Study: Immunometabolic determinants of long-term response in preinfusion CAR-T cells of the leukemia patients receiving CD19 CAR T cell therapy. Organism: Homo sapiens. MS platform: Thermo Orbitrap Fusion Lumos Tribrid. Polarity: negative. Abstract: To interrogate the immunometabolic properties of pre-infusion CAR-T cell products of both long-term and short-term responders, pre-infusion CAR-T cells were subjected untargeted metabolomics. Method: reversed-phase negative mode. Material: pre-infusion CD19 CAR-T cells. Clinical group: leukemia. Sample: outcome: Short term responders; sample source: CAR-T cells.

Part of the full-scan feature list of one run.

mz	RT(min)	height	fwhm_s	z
207.138	7.80	9.0e4	6	-
241.145	7.80	8.4e4	6	-
374.990	7.85	3.1e5	51	-
202.049	7.85	2.5e5	7	-
295.001	7.85	2.3e5	49	-
327.008	7.85	2.1e5	43	-
341.023	7.85	1.3e5	43	-
373.030	7.85	9.8e4	26	-
283.019	7.85	9.6e4	29	-
209.085	7.85	7.3e4	2	-
521.026	7.85	6.8e4	9	-
315.255	7.85	6.8e4	5	-
298.994	7.86	3.0e5	11	-
383.015	7.86	3.0e5	61	-
347.014	7.86	2.0e5	51	-
282.982	7.86	2.0e5	23	-
276.991	7.86	1.8e5	50	-
293.004	7.86	1.6e5	67	-
365.024	7.86	1.6e5	64	-
285.127	7.86	1.5e5	5	-
263.012	7.86	1.5e5	40	-
244.985	7.86	1.5e5	55	-
206.987	7.86	8.4e4	43	-
553.014	7.86	4.6e4	12	-
299.013	7.87	2.1e5	46	-
367.020	7.87	2.1e5	44	-
354.984	7.87	1.9e5	30	-
271.001	7.87	1.5e5	57	-
541.052	7.87	7.9e4	13	-
301.029	7.87	7.5e4	26	-
313.239	7.87	6.7e4	8	-
201.000	7.87	5.8e4	7	-
128.997	7.87	5.4e4	34	-
411.047	7.88	9.5e4	31	-
537.039	7.88	9.5e4	9	-
281.022	7.88	8.3e4	35	-
221.003	7.88	7.5e4	42	-
391.040	7.88	6.5e4	26	-
281.003	7.89	2.5e5	47	-
312.992	7.89	2.4e5	44	-
379.021	7.89	2.3e5	43	-
290.988	7.89	2.0e5	39	-
417.037	7.89	1.6e5	58	-
270.982	7.89	1.6e5	52	-
309.017	7.89	1.1e5	48	-
275.013	7.89	1.0e5	44	-
344.980	7.89	9.9e4	17	-
283.192	7.89	9.4e4	4	-
405.036	7.89	8.9e4	11	-
347.034	7.89	7.7e4	36	-
296.981	7.89	7.1e4	8	-
289.028	7.89	6.9e4	35	-
158.979	7.89	6.7e4	24	-
1140.893	7.89	6.4e4	9	-
309.171	7.90	3.1e5	3	-
330.983	7.90	1.6e5	39	-
361.030	7.90	1.1e5	44	-
470.991	7.90	5.8e4	9	-
597.040	7.90	5.5e4	4	-
339.008	7.91	3.2e5	83	-
351.008	7.91	2.9e5	67	-
324.992	7.91	2.5e5	52	-
232.985	7.91	2.2e5	7	-
321.017	7.91	1.9e5	81	-
397.031	7.91	1.8e5	45	-
366.984	7.91	1.4e5	45	-
351.026	7.91	1.3e5	36	-
325.029	7.91	1.2e5	33	-
498.291	7.91	6.6e4	3	-
502.998	7.91	6.6e4	8	-
338.989	7.91	3.2e5	33	-
279.007	7.91	3.1e5	36	-
318.983	7.91	3.1e5	42	-
344.999	7.91	2.7e5	45	-
178.291	7.91	2.5e5	2	-
326.989	7.91	2.5e5	47	-
254.987	7.91	2.5e5	47	-
269.003	7.91	2.3e5	40	-
359.014	7.91	2.3e5	42	-
311.013	7.91	2.2e5	34	-
401.042	7.91	2.0e5	39	-
274.995	7.91	1.9e5	54	-
433.049	7.91	1.9e5	29	-
385.031	7.91	1.8e5	48	-
391.021	7.91	1.8e5	41	-
453.019	7.92	3.2e5	55	-
371.015	7.92	3.2e5	51	-
307.001	7.92	2.8e5	59	-
371.032	7.92	1.1e5	27	-
293.022	7.92	8.9e4	29	-
565.033	7.92	6.7e4	12	-
525.039	7.92	5.8e4	8	-
429.037	7.93	2.1e5	41	-
362.989	7.93	2.0e5	44	-
202.031	7.93	1.9e5	4	-
356.980	7.93	1.7e5	20	-
339.026	7.93	1.3e5	42	-
334.978	7.93	1.3e5	26	-
194.083	7.93	9.9e4	3	-
253.010	7.93	8.4e4	41	-
187.942	7.93	7.0e4	32	-
365.005	7.94	3.2e5	46	-
331.001	7.94	2.5e5	44	-
202.041	7.94	2.2e5	4	-
289.010	7.94	2.1e5	39	-
202.115	7.94	1.8e5	9	-
310.995	7.94	1.8e5	63	-
381.036	7.94	1.4e5	47	-
202.123	7.94	1.4e5	8	-
306.983	7.94	1.3e5	38	-
233.155	7.94	9.0e4	40	-
345.036	7.94	7.0e4	20	-
368.999	7.95	3.0e5	71	-
343.020	7.95	2.1e5	37	-
128.036	7.95	1.6e5	92	-
413.043	7.95	1.4e5	44	-
295.019	7.95	1.2e5	35	-
403.039	7.95	1.1e5	29	-
425.104	7.95	9.5e4	3	-
549.020	7.95	8.3e4	7	-
457.050	7.95	7.6e4	4	-
423.047	7.95	7.3e4	12	-
374.014	7.95	6.9e4	29	-
382.996	7.96	3.2e5	46	-
357.017	7.96	2.5e5	31	-
303.007	7.96	1.9e5	67	-
411.027	7.96	1.9e5	46	-
399.046	7.96	7.4e4	12	-
164.997	7.96	6.5e4	4	-
129.937	7.96	6.4e4	4	-
363.008	7.97	3.0e5	47	-
301.010	7.97	2.0e5	39	-
292.986	7.97	1.6e5	56	-
285.017	7.97	9.6e4	59	-
447.065	7.97	9.1e4	22	-
188.998	7.97	9.1e4	64	-
557.026	7.97	8.5e4	13	-
525.001	7.97	7.0e4	8	-
435.046	7.97	6.3e4	9	-
399.027	7.98	2.5e5	42	-
401.023	7.98	2.1e5	43	-
266.987	7.98	1.7e5	36	-
145.051	7.98	1.0e5	92	-
379.040	7.98	8.9e4	39	-
543.030	7.98	7.8e4	17	-
443.015	7.99	2.9e5	57	-
409.012	7.99	2.8e5	43	-
286.994	7.99	2.4e5	39	-
808.313	7.99	2.2e5	15	-
457.031	7.99	2.1e5	53	-
345.016	7.99	2.0e5	48	-
346.977	7.99	8.7e4	3	-
383.032	8.00	1.5e5	29	-
233.005	8.00	8.3e4	42	-
304.985	8.01	1.3e5	83	-
327.025	8.01	1.1e5	41	-
573.021	8.01	7.8e4	13	-
199.022	8.01	7.7e4	4	-
154.064	8.02	1.2e5	2	-
445.049	8.02	1.1e5	39	-
406.021	8.02	8.2e4	15	-
395.052	8.02	5.8e4	3	-
201.352	8.03	2.6e5	12	-
349.011	8.03	2.3e5	39	-
336.974	8.03	1.1e5	12	-
415.058	8.03	1.1e5	31	-
459.047	8.03	9.3e4	13	-
345.036	8.03	7.0e4	4	-
395.015	8.04	2.9e5	53	-
347.033	8.04	6.4e4	3	-
369.017	8.05	2.1e5	38	-
363.026	8.05	1.6e5	38	-
569.026	8.05	9.0e4	6	-
425.043	8.05	8.8e4	26	-
587.037	8.05	8.5e4	8	-
591.049	8.05	7.1e4	11	-
451.040	8.06	3.2e5	45	-
431.033	8.06	2.4e5	43	-
313.239	8.06	1.4e5	8	-
131.035	8.06	1.0e5	59	-
579.029	8.06	9.3e4	5	-
475.060	8.06	7.7e4	20	-
447.028	8.07	3.0e5	49	-
439.003	8.07	3.0e5	59	-
271.192	8.07	2.2e5	3	-
465.056	8.07	1.4e5	50	-
609.039	8.07	7.7e4	10	-
503.054	8.07	7.3e4	13	-
457.050	8.07	7.2e4	3	-
394.996	8.08	3.2e5	42	-
407.015	8.08	2.7e5	42	-
493.051	8.08	1.4e5	55	-
378.984	8.08	1.2e5	43	-
258.982	8.08	1.2e5	29	-
405.037	8.08	8.4e4	6	-
581.045	8.08	7.1e4	7	-
313.010	8.09	2.1e5	43	-
389.024	8.09	1.8e5	36	-
421.030	8.09	1.8e5	38	-
333.017	8.09	1.5e5	83	-
331.020	8.09	1.4e5	39	-
427.040	8.09	1.2e5	52	-
393.036	8.09	1.1e5	30	-
583.023	8.09	7.7e4	8	-
285.208	8.10	3.1e5	3	-
398.990	8.10	2.0e5	49	-
461.044	8.10	1.7e5	45	-
431.053	8.10	8.7e4	23	-
293.177	8.11	3.0e5	3	-
202.034	8.11	2.7e5	5	-
527.035	8.11	1.7e5	62	-
415.039	8.11	1.2e5	34	-
477.056	8.11	1.1e5	20	-
329.004	8.12	3.3e5	35	-
377.024	8.12	1.9e5	48	-
449.044	8.12	1.6e5	41	-
424.987	8.12	1.6e5	47	-
437.043	8.12	8.8e4	22	-
233.155	8.12	7.1e4	5	-
387.008	8.13	2.9e5	47	-
375.026	8.13	1.7e5	31	-
392.981	8.13	1.7e5	10	-
255.027	8.13	9.8e4	10	-
471.047	8.13	8.5e4	22	-
462.985	8.13	6.5e4	2	-
400.987	8.14	1.8e5	44	-
361.011	8.15	3.3e5	61	-
461.025	8.15	2.3e5	54	-
202.123	8.15	1.5e5	5	-
521.044	8.15	1.1e5	56	-
208.984	8.15	8.4e4	3	-
301.166	8.16	1.1e5	4	-
485.044	8.16	9.0e4	12	-
423.027	8.17	1.6e5	43	-
253.010	8.17	8.4e4	8	-
392.999	8.18	2.9e5	44	-
311.187	8.18	2.1e5	3	-
129.937	8.18	8.9e4	10	-
346.995	8.19	2.8e5	61	-
443.053	8.19	8.9e4	31	-
178.994	8.19	7.1e4	5	-
381.017	8.19	2.8e5	41	-
441.018	8.19	2.5e5	50	-
467.034	8.19	2.2e5	47	-
480.993	8.19	1.6e5	55	-
448.987	8.19	1.4e5	41	-
473.043	8.19	1.3e5	48	-
419.014	8.20	3.1e5	42	-
380.999	8.20	2.6e5	49	-
360.992	8.20	2.6e5	30	-
386.990	8.20	2.3e5	55	-
352.986	8.20	1.9e5	46	-
559.042	8.20	1.3e5	65	-
609.039	8.20	1.0e5	14	-
359.032	8.20	9.5e4	25	-
435.045	8.20	8.5e4	14	-
449.024	8.21	3.2e5	50	-
485.025	8.21	2.6e5	58	-
393.017	8.21	2.6e5	54	-
439.021	8.21	2.6e5	37	-
481.031	8.21	2.5e5	41	-
340.986	8.21	2.4e5	22	-
479.034	8.21	2.3e5	51	-
459.028	8.21	2.3e5	47	-
320.979	8.21	1.4e5	14	-
368.980	8.21	1.3e5	23	-
481.050	8.21	1.2e5	42	-
349.030	8.21	1.0e5	57	-
428.981	8.21	1.0e5	15	-
134.895	8.21	9.3e4	7	-
202.112	8.22	2.7e5	12	-
427.021	8.22	2.6e5	49	-
471.027	8.22	2.2e5	39	-
441.037	8.22	1.5e5	45	-
438.984	8.22	1.0e5	39	-
421.012	8.23	3.2e5	81	-
404.999	8.23	2.3e5	49	-
319.001	8.23	2.2e5	83	-
447.009	8.24	3.3e5	49	-
389.006	8.24	3.1e5	74	-
497.025	8.24	3.0e5	64	-
457.012	8.24	3.0e5	42	-
427.002	8.24	3.0e5	45	-
493.012	8.24	2.9e5	50	-
499.021	8.24	2.8e5	54	-
432.993	8.24	2.8e5	41	-
459.009	8.24	2.7e5	51	-
451.021	8.24	2.7e5	46	-
469.012	8.24	2.7e5	50	-
425.006	8.24	2.7e5	47	-
475.021	8.24	2.7e5	55	-
435.028	8.24	2.6e5	48	-
425.024	8.24	2.5e5	49	-
511.021	8.24	2.5e5	45	-
488.999	8.24	2.5e5	52	-
495.009	8.24	2.5e5	56	-
463.022	8.24	2.5e5	57	-
413.024	8.24	2.4e5	46	-
384.993	8.24	2.3e5	47	-
507.028	8.24	2.2e5	53	-
412.987	8.24	1.9e5	41	-
388.986	8.24	1.9e5	41	-
433.030	8.24	1.7e5	52	-
499.041	8.24	1.7e5	51	-
455.034	8.24	1.7e5	42	-
407.033	8.24	1.6e5	44	-
827.566	8.24	1.6e5	56	-
475.040	8.24	1.5e5	46	-
443.034	8.24	1.5e5	43	-
409.030	8.24	1.5e5	58	-
465.037	8.24	1.4e5	49	-
453.037	8.24	1.4e5	38	-
537.038	8.24	1.4e5	26	-
439.039	8.24	1.3e5	55	-
146.988	8.24	1.2e5	56	-
525.057	8.24	1.2e5	25	-
206.987	8.24	1.1e5	5	-
332.979	8.24	1.1e5	11	-
631.043	8.24	1.0e5	8	-
854.594	8.24	9.5e4	6	-
404.981	8.24	9.1e4	46	-
447.046	8.24	9.0e4	23	-
452.999	8.25	3.3e5	44	-
418.997	8.25	3.3e5	63	-
416.999	8.25	3.2e5	51	-
437.005	8.25	3.2e5	43	-
440.999	8.25	3.0e5	84	-
445.012	8.25	3.0e5	58	-
655.150	8.25	3.0e5	3	-
406.996	8.25	2.8e5	58	-
367.002	8.25	2.8e5	45	-
403.021	8.25	2.7e5	60	-
430.996	8.25	2.7e5	52	-
547.022	8.25	2.6e5	58	-
463.003	8.25	2.5e5	65	-
509.025	8.25	2.4e5	48	-
483.046	8.25	2.2e5	39	-
442.996	8.25	2.2e5	52	-
444.993	8.25	2.1e5	46	-
473.025	8.25	2.1e5	54	-
491.034	8.25	2.0e5	49	-
410.990	8.25	1.8e5	50	-
539.035	8.25	1.6e5	58	-
463.040	8.25	1.6e5	51	-
495.046	8.25	1.5e5	49	-
599.036	8.25	1.5e5	39	-
460.987	8.25	1.3e5	41	-
595.023	8.25	1.2e5	37	-
380.980	8.25	1.1e5	33	-
559.002	8.25	8.2e4	3	-
509.062	8.25	7.5e4	7	-
348.993	8.26	1.9e5	57	-
416.981	8.26	9.8e4	35	-
457.050	8.26	7.8e4	11	-
449.006	8.27	3.0e5	59	-
187.942	8.27	1.2e5	27	-
205.009	8.27	1.0e5	3	-
429.018	8.28	3.0e5	49	-
476.999	8.28	2.2e5	49	-
525.000	8.28	1.6e5	48	-
543.047	8.28	1.6e5	51	-
477.037	8.28	1.5e5	59	-
238.995	8.28	1.1e5	4	-
557.044	8.28	1.1e5	6	-
344.980	8.28	1.0e5	5	-
505.051	8.28	9.0e4	32	-
529.069	8.28	8.8e4	15	-
615.049	8.28	8.8e4	4	-
464.999	8.29	2.9e5	44	-
191.108	8.29	2.8e5	64	-
535.041	8.29	1.2e5	39	-
437.042	8.29	8.0e4	6	-
202.118	8.30	1.6e5	8	-
395.033	8.31	1.4e5	40	-
515.034	8.32	1.5e5	40	-
571.041	8.32	1.3e5	21	-
621.039	8.32	1.1e5	19	-
202.809	8.33	3.2e5	13	-
456.993	8.33	2.2e5	47	-
299.224	8.33	1.1e5	3	-
485.043	8.33	1.1e5	19	-
516.994	8.33	1.1e5	6	-
313.239	8.33	8.2e4	5	-
529.031	8.34	2.5e5	55	-
503.035	8.34	1.3e5	49	-
472.986	8.34	1.1e5	39	-
497.043	8.34	9.5e4	9	-
854.594	8.34	8.7e4	8	-
603.049	8.34	8.5e4	2	-
431.015	8.35	3.1e5	54	-
808.313	8.35	2.9e5	21	-
428.999	8.35	2.8e5	55	-
479.015	8.35	2.7e5	57	-
493.031	8.35	2.1e5	50	-
483.028	8.35	1.9e5	46	-
585.019	8.35	1.8e5	41	-
202.135	8.35	1.7e5	8	-
201.073	8.35	1.6e5	17	-
202.158	8.35	1.3e5	4	-
509.044	8.35	1.3e5	56	-
